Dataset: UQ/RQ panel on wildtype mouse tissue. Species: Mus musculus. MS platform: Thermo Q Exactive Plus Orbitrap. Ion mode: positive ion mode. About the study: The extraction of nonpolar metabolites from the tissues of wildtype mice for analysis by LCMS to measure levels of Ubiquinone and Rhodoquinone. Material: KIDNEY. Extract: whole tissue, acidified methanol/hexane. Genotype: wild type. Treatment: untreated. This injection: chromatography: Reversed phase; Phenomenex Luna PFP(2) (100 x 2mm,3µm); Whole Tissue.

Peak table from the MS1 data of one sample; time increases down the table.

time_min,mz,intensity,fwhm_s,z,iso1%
4.52,713.448,3.0e4,6,-,-
4.52,721.486,2.9e4,4,-,-
4.52,605.400,2.3e4,7,-,-
4.52,632.636,2.3e4,8,-,-
4.52,604.608,2.2e4,4,-,-
4.53,801.652,6.0e4,10,-,-
4.53,765.513,5.8e4,4,-,-
4.53,966.732,5.6e4,9,-,-
4.53,901.801,5.5e4,4,-,-
4.53,648.621,5.5e4,2,-,-
4.53,725.542,5.0e4,4,-,-
4.53,971.745,4.4e4,10,-,-
4.53,657.546,4.4e4,4,-,-
4.53,791.557,4.2e4,6,-,-
4.53,726.582,4.1e4,7,-,-
4.53,666.514,4.0e4,4,-,-
4.53,904.828,2.7e4,4,-,-
4.53,605.411,2.4e4,6,-,-
4.53,735.640,2.2e4,11,-,-
4.53,630.539,2.2e4,6,-,-
4.53,649.444,1.8e4,3,-,-
4.54,668.639,5.1e4,4,1,61
4.54,877.798,4.7e4,5,-,-
4.54,664.610,4.4e4,7,-,-
4.54,606.555,3.4e4,9,-,-
4.54,651.614,2.3e4,6,-,-
4.54,748.668,2.0e4,7,-,-
4.55,924.759,6.8e4,12,-,-
4.55,892.714,6.5e4,2,-,-
4.55,883.693,6.3e4,10,-,-
4.55,708.638,5.5e4,10,-,-
4.55,925.736,5.5e4,11,-,-
4.55,741.616,5.4e4,4,-,-
4.55,724.649,5.1e4,6,1,35
4.55,953.773,4.9e4,3,-,-
4.55,914.727,4.8e4,10,-,-
4.55,638.658,3.8e4,7,1,31
4.55,640.597,3.6e4,10,-,-
4.55,986.760,3.3e4,8,-,-
4.55,723.499,3.2e4,20,-,-
4.56,730.250,6.0e4,2,1,68
4.56,656.548,6.0e4,4,1,68
4.56,978.786,5.8e4,3,-,-
4.56,663.591,4.5e4,5,-,-
4.56,882.688,4.2e4,9,-,-
4.56,671.564,3.5e4,7,-,-
4.56,694.640,3.2e4,7,-,-
4.56,768.681,3.2e4,5,-,-
4.56,979.802,3.1e4,6,-,-
4.56,776.671,2.8e4,7,-,-
4.56,649.608,2.8e4,5,-,-
4.56,723.654,2.5e4,9,-,-
4.56,647.596,2.3e4,4,-,-
4.57,764.675,6.5e4,11,1,53
4.57,750.655,6.1e4,9,-,-
4.57,694.547,6.0e4,6,-,-
4.57,605.549,5.7e4,8,-,-
4.57,752.683,5.6e4,6,-,-
4.57,652.616,5.0e4,8,-,-
4.57,956.853,4.9e4,3,-,-
4.57,622.585,3.7e4,6,-,-
4.57,955.732,3.1e4,9,-,-
4.57,696.469,2.7e4,4,-,-
4.57,777.684,2.1e4,4,-,-
4.58,732.641,2.5e4,6,-,-
4.59,908.749,4.9e4,3,-,-
4.59,693.538,3.9e4,6,-,-
4.59,689.622,3.1e4,3,-,-
4.59,926.777,2.8e4,2,-,-
4.59,847.714,1.9e4,3,-,-
4.60,834.703,5.3e4,3,-,-
4.60,812.635,5.1e4,4,-,-
4.60,949.698,3.1e4,4,-,-
4.61,811.676,4.6e4,7,-,-
4.61,830.715,3.7e4,3,-,-
4.61,694.655,2.8e4,6,-,-
4.61,622.578,2.5e4,6,-,-
4.61,660.481,1.9e4,4,-,-
4.62,726.565,3.6e4,2,-,-
4.62,688.514,2.5e4,6,-,-
4.62,665.631,2.0e4,6,-,-
4.63,641.514,6.5e4,3,-,-
4.63,636.554,5.5e4,3,-,-
4.63,816.645,5.2e4,7,-,-
4.63,661.492,3.1e4,7,-,-
4.64,733.548,6.8e4,7,-,-
4.64,720.639,6.2e4,7,-,-
4.64,691.521,5.7e4,2,-,-
4.64,642.516,5.6e4,5,1,48
4.64,864.737,4.5e4,6,-,-
4.64,851.627,4.4e4,6,-,-
4.64,746.672,4.1e4,5,-,-
4.64,722.655,3.7e4,7,-,-
4.64,808.704,3.6e4,3,-,-
4.64,929.735,3.3e4,6,-,-
4.64,766.674,3.1e4,4,-,-
4.64,769.656,3.1e4,5,-,-
4.64,782.672,2.8e4,3,-,-
4.64,699.603,2.7e4,3,-,-
4.64,631.468,2.6e4,4,-,-
4.65,822.719,6.4e4,3,-,-
4.65,820.700,6.3e4,4,1,46
4.65,941.704,6.1e4,11,-,-
4.65,701.550,6.1e4,4,-,-
4.65,696.586,6.0e4,6,1,48
4.65,631.568,5.9e4,14,-,-
4.65,868.716,5.7e4,5,-,-
4.65,846.683,5.2e4,6,-,-
4.65,826.655,5.0e4,3,-,-
4.65,850.689,4.8e4,6,-,-
4.65,899.729,4.8e4,9,-,-
4.65,969.735,4.7e4,3,-,-
4.65,743.635,4.5e4,8,-,-
4.65,880.766,4.4e4,6,-,-
4.65,670.562,4.3e4,4,-,-
4.65,729.623,4.2e4,5,-,-
4.65,840.687,4.2e4,5,-,-
4.65,671.581,3.8e4,3,-,-
4.65,784.660,3.7e4,4,-,-
4.65,802.653,3.5e4,4,-,-
4.65,823.736,3.5e4,4,-,-
4.65,886.714,3.5e4,5,-,-
4.65,854.705,3.3e4,7,-,-
4.65,616.582,3.2e4,3,-,-
4.65,758.567,2.9e4,7,-,-
4.65,996.747,2.4e4,8,-,-
4.65,647.608,2.3e4,4,-,-
4.65,994.724,2.3e4,4,-,-
4.65,876.775,2.0e4,3,-,-
4.66,707.512,6.4e4,2,-,-
4.66,946.765,5.8e4,15,-,-
4.66,631.559,5.7e4,6,-,-
4.66,630.555,5.6e4,6,-,-
4.66,942.725,5.6e4,4,-,-
4.66,794.681,4.8e4,7,1,56
4.66,914.736,4.7e4,3,-,-
4.66,910.717,4.5e4,4,-,-
4.66,881.653,4.4e4,6,-,-
4.66,845.632,4.1e4,5,-,-
4.66,953.755,4.1e4,3,-,-
4.66,805.568,4.0e4,5,-,-
4.66,600.470,3.9e4,51,-,-
4.66,865.699,3.9e4,6,-,-
4.66,746.653,3.7e4,6,-,-
4.66,956.730,3.5e4,4,-,-
4.66,614.478,3.4e4,7,-,-
4.66,602.555,2.5e4,2,-,-
4.66,619.434,2.1e4,43,-,-
4.66,646.601,1.9e4,5,-,-
4.66,648.598,1.8e4,5,-,-
4.66,689.516,1.7e4,4,-,-
4.67,717.400,4.1e4,2,-,-
4.67,804.691,3.9e4,4,-,-
4.67,835.583,3.7e4,4,-,-
4.67,931.683,2.7e4,4,-,-
4.67,779.565,2.0e4,5,-,-
4.68,676.612,6.6e4,6,-,-
4.68,708.251,6.4e4,4,-,-
4.68,791.542,5.0e4,9,-,-
4.69,980.803,5.8e4,6,-,-
4.69,811.349,5.0e4,4,-,-
4.69,688.429,4.8e4,4,-,-
4.69,821.539,2.6e4,3,-,-
4.69,621.434,2.5e4,5,-,-
4.69,857.332,2.3e4,3,-,-
4.69,814.322,1.8e4,2,-,-
4.70,721.504,6.3e4,6,-,-
4.70,708.769,5.8e4,4,-,-
4.70,707.499,5.7e4,2,-,-
4.70,796.540,5.3e4,4,1,36
4.70,849.586,4.3e4,6,-,-
4.70,806.575,4.2e4,9,1,60
4.70,681.239,3.7e4,3,-,-
4.70,767.539,3.7e4,7,-,-
4.70,694.490,3.1e4,2,-,-
4.70,795.690,2.9e4,5,-,-
4.70,809.579,2.8e4,6,-,-
4.70,855.334,2.7e4,3,-,-
4.70,810.543,2.7e4,9,-,-
4.70,649.438,2.7e4,9,-,-
4.70,664.023,2.7e4,4,1,44
4.70,735.522,2.5e4,3,-,-
4.70,852.387,2.4e4,2,-,-
4.70,966.718,2.4e4,7,-,-
4.70,781.586,2.4e4,2,-,-
4.70,765.381,2.3e4,3,-,-
4.70,756.344,2.1e4,2,-,-
4.71,788.498,6.2e4,6,-,-
4.71,819.585,6.0e4,6,-,-
4.71,748.548,3.3e4,3,-,-
4.71,905.608,2.6e4,3,-,-
4.71,802.668,2.1e4,9,-,-
4.71,637.536,2.0e4,6,-,-
4.71,601.472,1.8e4,4,-,-
4.72,813.693,6.0e4,4,-,-
4.72,947.698,5.2e4,5,-,-
4.72,830.689,5.0e4,6,-,-
4.72,944.727,4.0e4,3,-,-
4.72,865.687,3.1e4,5,-,-
4.72,789.522,2.9e4,4,-,-
4.73,830.676,6.6e4,9,-,-
4.73,835.670,5.0e4,3,-,-
4.73,761.577,4.8e4,2,-,-
4.73,974.751,2.7e4,4,-,-
4.73,826.683,2.3e4,9,-,-
4.73,903.732,2.3e4,4,-,-
4.74,644.498,5.8e4,312,-,-
4.74,600.559,5.3e4,4,1,54
4.74,926.738,4.4e4,14,1,74
4.74,899.712,4.1e4,7,-,-
4.74,605.522,3.9e4,6,-,-
4.74,650.615,3.3e4,7,-,-
4.74,818.696,3.2e4,4,-,-
4.74,792.713,3.1e4,4,-,-
4.74,952.767,3.0e4,3,-,-
4.74,957.715,2.9e4,6,-,-
4.74,972.742,2.8e4,4,-,-
4.74,614.491,2.8e4,2,-,-
4.74,961.751,2.5e4,6,-,-
4.74,760.206,2.4e4,4,1,64
4.74,741.571,2.0e4,4,-,-
4.76,894.721,6.5e4,11,-,-
4.76,658.602,6.4e4,6,1,63
4.76,624.606,6.0e4,10,-,-
4.76,916.720,4.5e4,8,-,-
4.76,930.738,4.1e4,2,-,-
4.76,845.645,3.6e4,4,-,-
4.76,846.653,3.3e4,6,-,-
4.76,958.752,3.1e4,8,-,-
4.76,796.676,3.0e4,10,-,-
4.76,699.607,2.8e4,10,-,-
4.76,783.658,2.6e4,3,-,-
4.76,859.690,2.4e4,5,-,-
4.76,956.763,2.2e4,5,-,-
4.76,769.663,1.8e4,4,-,-
4.77,892.742,6.8e4,2,-,-
4.77,761.586,5.2e4,3,-,-
4.77,804.264,4.8e4,3,1,74
4.77,754.610,4.6e4,3,-,-
4.77,822.707,3.0e4,3,-,-
4.77,953.758,2.9e4,10,-,-
4.77,735.543,2.6e4,4,-,-
4.77,820.722,2.5e4,10,-,-
4.77,725.619,1.8e4,7,-,-
4.78,683.521,5.6e4,4,-,-
4.78,827.651,3.5e4,6,-,-
4.78,801.622,3.5e4,6,-,-
4.78,716.639,3.2e4,4,-,-
4.78,731.606,2.8e4,2,-,-
4.78,887.677,2.8e4,4,-,-
4.78,764.513,2.5e4,4,-,-
4.78,608.504,2.5e4,4,1,52
4.78,742.634,2.3e4,7,-,-
4.78,760.572,2.3e4,2,-,-
4.78,825.692,2.2e4,5,-,-
4.78,617.505,2.1e4,3,-,-
4.78,968.742,1.9e4,5,-,-
4.78,687.562,1.8e4,6,-,-
4.79,828.666,5.9e4,6,-,-
4.79,881.686,5.7e4,5,-,-
4.79,856.696,5.4e4,20,1,76
4.79,829.666,5.4e4,5,-,-
4.79,749.675,4.2e4,4,-,-
4.79,950.697,4.0e4,6,-,-
4.79,698.599,3.9e4,9,-,-
4.79,732.635,3.6e4,3,-,-
4.79,750.644,3.5e4,4,-,-
4.79,851.613,3.3e4,6,-,-
4.79,871.703,3.3e4,5,-,-
4.79,658.505,3.3e4,14,1,53
4.79,886.707,3.2e4,4,-,-
4.79,840.680,3.1e4,6,-,-
4.79,797.684,2.8e4,6,-,-
4.79,689.525,2.7e4,7,-,-
4.79,747.561,2.5e4,10,-,-
4.79,794.590,2.4e4,9,-,-
4.79,877.751,2.1e4,6,-,-
4.79,664.620,2.0e4,4,-,-
4.79,903.749,2.0e4,4,-,-
4.79,851.744,1.8e4,4,-,-
4.79,981.780,1.7e4,4,-,-
4.80,855.674,6.1e4,4,1,78
4.80,811.624,4.8e4,4,-,-
4.80,951.713,4.3e4,18,-,-
4.80,703.545,4.0e4,10,-,-
4.80,616.583,3.8e4,9,-,-
4.80,724.611,3.4e4,3,-,-
4.80,670.614,3.4e4,4,-,-
4.80,953.738,3.2e4,27,-,-
4.80,702.537,3.1e4,10,-,-
4.80,722.661,2.6e4,5,-,-
4.80,685.575,2.5e4,6,-,-
4.80,781.580,2.3e4,4,-,-
4.80,696.569,1.8e4,4,-,-
4.81,738.512,5.7e4,7,1,75
4.81,699.494,4.6e4,4,-,-
4.81,657.498,4.1e4,6,-,-
4.81,673.473,3.6e4,3,-,-
4.81,780.692,2.8e4,18,-,-
4.81,954.769,2.7e4,19,-,-
4.81,794.710,2.5e4,5,-,-
4.81,694.651,2.4e4,6,-,-
4.81,952.744,2.3e4,20,-,-
4.81,674.484,2.3e4,2,1,63
4.81,736.669,2.0e4,6,-,-
4.81,854.706,2.0e4,8,-,-
4.81,708.644,1.9e4,2,-,-
4.81,669.430,1.8e4,7,-,-
4.82,848.739,5.4e4,4,1,59
4.82,806.717,3.8e4,10,1,54
4.82,930.780,3.0e4,5,-,-
4.82,969.728,2.2e4,5,-,-
4.82,690.525,2.1e4,38,-,-
4.82,814.695,1.9e4,4,-,-
4.82,617.481,1.7e4,9,-,-
4.83,642.590,6.7e4,4,1,50
4.83,936.747,5.6e4,12,-,-
4.83,949.699,5.6e4,7,-,-
4.83,614.575,4.8e4,2,-,-
4.83,922.740,4.6e4,4,-,-
4.83,899.719,4.5e4,4,-,-
4.83,945.749,4.5e4,9,-,-
4.83,938.738,3.4e4,6,-,-
4.83,632.632,2.8e4,4,-,-
4.83,762.559,2.5e4,7,-,-
4.83,890.657,2.5e4,4,-,-
4.83,972.766,2.5e4,8,1,88
4.83,619.531,2.5e4,5,-,-
4.83,651.545,2.4e4,5,-,-
4.83,864.757,2.3e4,9,-,-
4.83,673.633,2.3e4,5,-,-
4.83,759.556,2.3e4,4,-,-
4.83,758.563,2.2e4,5,-,-
4.83,666.473,2.2e4,5,-,-
4.83,714.502,2.0e4,6,-,-
4.83,695.448,1.9e4,2,-,-
4.83,713.489,1.9e4,4,-,-
4.83,810.532,1.9e4,8,-,-
4.83,976.771,1.8e4,15,-,-
4.83,879.616,1.7e4,9,-,-
4.83,732.531,1.7e4,4,-,-
4.84,640.627,6.1e4,5,-,-
4.84,743.579,5.2e4,4,-,-
4.84,788.503,4.6e4,9,-,-
4.84,916.696,3.2e4,5,-,-
4.84,625.611,2.4e4,10,1,54
4.84,760.582,2.4e4,5,-,-
4.84,865.665,2.2e4,5,-,-
4.84,724.624,1.9e4,4,-,-
4.85,792.571,6.5e4,4,-,-
4.85,738.631,6.1e4,5,1,51
4.85,750.515,5.1e4,6,-,-
4.85,842.684,5.1e4,10,1,75
4.85,613.618,4.6e4,26,-,-
4.85,744.583,4.2e4,4,1,48
4.85,631.563,3.4e4,6,-,-
4.85,785.552,3.3e4,2,-,-
4.85,712.610,2.8e4,5,-,-
4.85,929.751,2.5e4,7,-,-
4.85,740.642,2.5e4,7,-,-
4.85,776.553,2.4e4,8,-,-
4.85,905.632,2.2e4,5,-,-
4.85,726.453,2.0e4,4,1,51
4.85,818.720,1.9e4,3,-,-
4.85,823.700,1.9e4,3,-,-
4.86,752.520,5.1e4,7,-,-
4.86,941.718,5.0e4,10,-,-
4.86,882.704,3.8e4,12,-,-
4.86,730.658,3.4e4,3,-,-
4.86,931.689,3.2e4,14,-,-
4.86,902.744,3.1e4,8,-,-
4.86,847.621,2.9e4,5,-,-
4.86,764.521,2.7e4,3,-,-
4.86,863.664,2.5e4,2,-,-
4.86,630.462,2.4e4,4,-,-
4.86,838.578,2.3e4,2,-,-
4.86,637.644,1.7e4,6,-,-
4.87,804.701,3.7e4,5,-,-
4.87,717.558,3.2e4,9,-,-
4.87,807.566,1.8e4,4,-,-
4.87,831.708,1.7e4,5,-,-
4.88,900.718,2.8e4,6,-,-
4.88,905.657,2.6e4,10,-,-
4.88,962.771,2.3e4,7,-,-
4.88,773.447,2.2e4,5,-,-
4.88,967.711,1.9e4,7,-,-
4.89,792.583,5.4e4,4,-,-
4.89,894.708,5.3e4,4,-,-
4.89,819.588,4.4e4,3,-,-
4.89,881.668,3.6e4,7,-,-
4.89,934.730,3.4e4,4,-,-
4.89,761.573,3.3e4,6,-,-
4.89,964.814,3.0e4,5,-,-
4.89,825.620,2.4e4,5,-,-
4.90,959.737,3.2e4,7,-,-
4.90,806.554,2.7e4,23,-,-
4.90,958.763,2.3e4,4,-,-
4.90,824.684,1.7e4,4,-,-
4.91,737.562,6.2e4,2,-,-
4.91,607.528,5.0e4,5,-,-
